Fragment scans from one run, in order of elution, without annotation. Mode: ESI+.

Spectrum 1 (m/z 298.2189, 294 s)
peak	m/z	Relative intensity
1	298.2176	100
2	159.0676	37
3	172.0774	28
4	184.0756	27
5	185.0829	18
6	296.2009	14
7	186.0908	14
8	210.0921	9
9	173.0824	9
10	160.0710	6
11	183.0694	5
12	198.0981	4
13	211.1002	4
14	213.0971	3

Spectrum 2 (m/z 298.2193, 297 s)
peak	m/z	Relative intensity
1	298.2167	100
2	184.0747	37
3	159.0672	23
4	185.0850	18
5	172.0759	17
6	186.0896	11
7	160.0730	7
8	296.2024	6
9	173.0792	5
10	198.0977	5
11	210.0904	5
12	168.0848	5
13	199.1019	4
14	212.1117	3

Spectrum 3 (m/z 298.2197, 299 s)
peak	m/z	Relative intensity
1	298.2169	100
2	184.0768	48
3	159.0685	40
4	185.0837	26
5	172.0764	14
6	198.0918	6
7	296.1987	6
8	186.0891	6
9	168.0802	6
10	173.0820	4
11	210.0915	4
12	183.0680	3
13	211.1012	3
14	158.0616	3

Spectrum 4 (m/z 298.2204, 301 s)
peak	m/z	Relative intensity
1	298.2177	100
2	184.0764	31
3	159.0679	28
4	172.0757	18
5	185.0836	18
6	198.0914	6
7	186.0904	5
8	168.0802	4
9	296.2000	4
10	158.0596	4
11	160.0751	3
12	173.0809	3
13	199.0977	2
14	210.0896	2

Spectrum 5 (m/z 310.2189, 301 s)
peak	m/z	Relative intensity
1	159.0662	100
2	172.0739	70
3	310.2154	55
4	184.0759	41
5	175.0654	36
6	188.0758	34
7	173.0784	25
8	213.1132	21
9	174.0583	19
10	185.0821	19
11	158.0619	18
12	198.0954	17
13	186.0827	17
14	226.0821	12

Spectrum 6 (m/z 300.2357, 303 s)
peak	m/z	Relative intensity
1	300.2341	100
2	298.2177	52
3	184.0756	23
4	159.0693	21
5	172.0767	19
6	185.0835	14
7	160.0746	5
8	186.0892	4
9	173.0833	4
10	168.0827	3
11	198.0905	3

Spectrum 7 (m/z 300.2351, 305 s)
peak	m/z	Relative intensity
1	300.2339	100
2	298.2187	67
3	184.0767	36
4	159.0686	25
5	185.0825	25
6	172.0760	17
7	186.0914	8
8	168.0815	8
9	173.0789	4
10	160.0728	3
11	198.0925	2

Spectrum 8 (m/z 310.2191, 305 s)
peak	m/z	Relative intensity
1	310.2191	100
2	159.0698	74
3	172.0784	54
4	186.0935	38
5	184.0772	33
6	224.1070	24
7	212.1024	19
8	211.0918	14
9	196.0743	13
10	210.0929	13
11	225.1182	13
12	160.0797	13
13	183.0690	12
14	170.0640	12

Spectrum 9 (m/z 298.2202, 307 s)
peak	m/z	Relative intensity
1	298.2181	100
2	184.0765	47
3	185.0835	29
4	159.0689	22
5	172.0768	20
6	186.0896	9
7	168.0797	8
8	198.0947	5
9	173.0840	4
10	160.0741	3
11	158.0598	2
12	199.1000	2
13	212.1101	2

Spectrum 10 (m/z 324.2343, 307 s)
peak	m/z	Relative intensity
1	324.2335	100
2	159.0684	60
3	160.0779	40
4	172.0759	40
5	184.0756	37
6	198.0958	31
7	185.0838	25
8	214.1217	19
9	173.0857	14
10	186.0914	12
11	225.1103	9
12	274.2759	8
13	183.0761	8
14	199.1002	8

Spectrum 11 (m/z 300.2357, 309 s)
peak	m/z	Relative intensity
1	300.2340	100
2	298.2193	50
3	172.0779	23
4	159.0685	21
5	184.0762	20
6	185.0835	12
7	186.0897	8
8	173.0827	6
9	160.0716	4
10	168.0833	2

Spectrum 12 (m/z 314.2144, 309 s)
peak	m/z	Relative intensity
1	314.2161	100
2	175.0651	61
3	159.0678	40
4	146.0628	33
5	186.0573	29
6	172.0792	28
7	188.0753	26
8	312.2017	26
9	202.0875	21
10	176.0691	19
11	160.0756	12
12	189.0731	12
13	227.0902	11
14	214.1193	11

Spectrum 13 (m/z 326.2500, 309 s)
peak	m/z	Relative intensity
1	326.2498	100
2	324.2336	72
3	172.0766	55
4	159.0694	33
5	184.0773	27
6	198.0917	21
7	199.0986	13
8	185.0787	12
9	173.0820	11
10	160.0733	11
11	210.0948	8
12	162.0538	7
13	186.0935	6
14	226.1226	6

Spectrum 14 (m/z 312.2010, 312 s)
peak	m/z	Relative intensity
1	175.0645	100
2	188.0734	75
3	312.2015	74
4	186.0591	58
5	245.1116	51
6	174.0611	31
7	146.0600	31
8	184.0785	28
9	285.1387	25
10	176.0781	24
11	147.0652	23
12	199.0640	23
13	158.0947	21
14	280.2946	19

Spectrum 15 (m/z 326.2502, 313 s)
peak	m/z	Relative intensity
1	326.2474	100
2	324.2338	50
3	172.0758	38
4	184.0773	22
5	159.0688	19
6	198.0896	14
7	199.0962	10
8	186.0898	9
9	160.0735	6
10	185.0859	4
11	238.1226	4
12	145.0557	4
13	210.0836	4
14	168.0722	4

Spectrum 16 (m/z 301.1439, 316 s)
peak	m/z	Relative intensity
1	159.0709	100
2	299.2240	89
3	298.2182	87
4	201.0648	61
5	186.0606	57
6	172.0702	56
7	145.0556	50
8	158.0592	50
9	188.0667	50
10	184.0667	24

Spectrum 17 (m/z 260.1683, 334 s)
peak	m/z	Relative intensity
1	260.1679	100
2	175.0645	39
3	188.0746	22
4	147.0684	12
5	148.0723	8
6	174.0570	7
7	187.0601	6
8	186.0633	5
9	183.9134	4
10	258.1530	4

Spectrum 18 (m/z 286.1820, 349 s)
peak	m/z	Relative intensity
1	186.0567	100
2	175.0616	82
3	188.0717	68
4	146.0581	28
5	202.0874	23
6	212.1121	18
7	104.0532	16
8	200.1079	16
9	147.0683	15
10	159.0655	15
11	187.0648	15
12	190.0932	15
13	205.1524	14
14	162.0618	13

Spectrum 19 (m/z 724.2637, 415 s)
peak	m/z	Relative intensity
1	683.2313	100
2	685.2326	36
3	684.2330	33
4	667.2014	15
5	686.2316	13
6	669.2113	9
7	627.1641	8
8	359.0453	7
9	333.0347	7
10	415.1089	7
11	417.0978	5
12	722.3607	5
13	399.0666	5
14	241.1983	4

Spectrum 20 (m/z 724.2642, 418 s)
peak	m/z	Relative intensity
1	683.2307	100
2	684.2367	41
3	685.2277	24
4	667.1970	13
5	669.1984	13
6	722.3548	13
7	686.2351	8
8	417.1035	7
9	333.0426	7
10	361.0607	6
11	415.1089	6
12	721.3585	5
13	399.0702	5
14	433.1183	5

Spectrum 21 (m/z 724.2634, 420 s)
peak	m/z	Relative intensity
1	683.2328	100
2	685.2307	50
3	684.2291	30
4	667.2080	19
5	415.1045	11
6	627.1602	8
7	359.0455	8
8	399.0678	7
9	668.1954	7
10	686.2340	7
11	333.0314	6
12	669.1971	5
13	279.1103	4
14	360.0513	4

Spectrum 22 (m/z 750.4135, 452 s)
peak	m/z	Relative intensity
1	709.3772	100
2	710.3859	42
3	711.3832	32
4	712.3754	16
5	387.2032	10
6	693.3386	10
7	696.3541	8
8	190.1724	6
9	131.0633	5
10	616.4959	5
11	333.0631	5
12	694.3346	5
13	441.2937	5
14	524.2152	5

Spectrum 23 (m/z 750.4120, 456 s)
peak	m/z	Relative intensity
1	709.3746	100
2	711.3801	45
3	710.3801	41
4	712.3850	9
5	693.3428	8
6	694.3455	5
7	695.3324	3
8	599.2207	3

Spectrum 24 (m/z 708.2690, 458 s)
peak	m/z	Relative intensity
1	667.2299	100
2	668.2343	54
3	669.2297	49
4	670.2274	17
5	651.1899	15
6	653.1939	10
7	299.0287	9
8	433.1200	9
9	301.0146	8
10	335.0500	7
11	399.0740	7
12	433.0247	7
13	415.1064	7
14	315.0435	7

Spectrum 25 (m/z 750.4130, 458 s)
peak	m/z	Relative intensity
1	709.3704	100
2	711.3707	59
3	710.3777	45
4	712.3783	10
5	653.3182	8
6	654.3216	7
7	693.3472	6
8	694.3477	6
9	387.1970	5
10	678.3715	5
11	695.3298	5
12	667.2172	4
13	315.0575	4
14	617.4958	4

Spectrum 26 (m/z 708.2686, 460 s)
peak	m/z	Relative intensity
1	667.2317	100
2	669.2294	64
3	668.2431	42
4	651.2079	30
5	299.0223	27
6	435.1153	22
7	652.1998	21
8	383.0880	17
9	315.0540	15
10	335.0589	12
11	653.1895	12
12	635.1761	10
13	670.2319	9
14	237.0688	8

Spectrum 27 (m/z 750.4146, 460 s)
peak	m/z	Relative intensity
1	709.3732	100
2	710.3759	44
3	711.3744	38
4	712.3712	8
5	653.2986	6
6	317.0419	6
7	693.3471	5
8	694.3292	4
9	403.1735	4
10	696.3298	3
11	651.1785	3
12	437.2147	3
13	443.0983	3
14	487.1779	3

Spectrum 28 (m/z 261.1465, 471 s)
peak	m/z	Relative intensity
1	175.0655	100
2	186.0858	17
3	158.0538	11
4	146.0640	11
5	133.0551	10
6	172.0697	9
7	176.0724	9
8	161.1053	9
9	147.0612	8
10	245.1162	7
11	189.0747	7
12	198.9460	6

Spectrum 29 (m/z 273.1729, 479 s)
peak	m/z	Relative intensity
1	146.0614	100
2	172.0728	70
3	159.0638	63
4	172.1436	61
5	177.0449	53
6	186.0823	51
7	270.1929	49
8	230.1232	40
9	160.0749	37

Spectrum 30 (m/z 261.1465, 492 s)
peak	m/z	Relative intensity
1	175.0641	100
2	147.0686	54
3	188.0725	31
4	162.0863	22
5	146.0631	21
6	186.0551	19
7	158.0624	15
8	159.0656	13
9	176.0815	13

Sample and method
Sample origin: Pseudomonas aeruginosa
Instrument: microTOF LC
Sample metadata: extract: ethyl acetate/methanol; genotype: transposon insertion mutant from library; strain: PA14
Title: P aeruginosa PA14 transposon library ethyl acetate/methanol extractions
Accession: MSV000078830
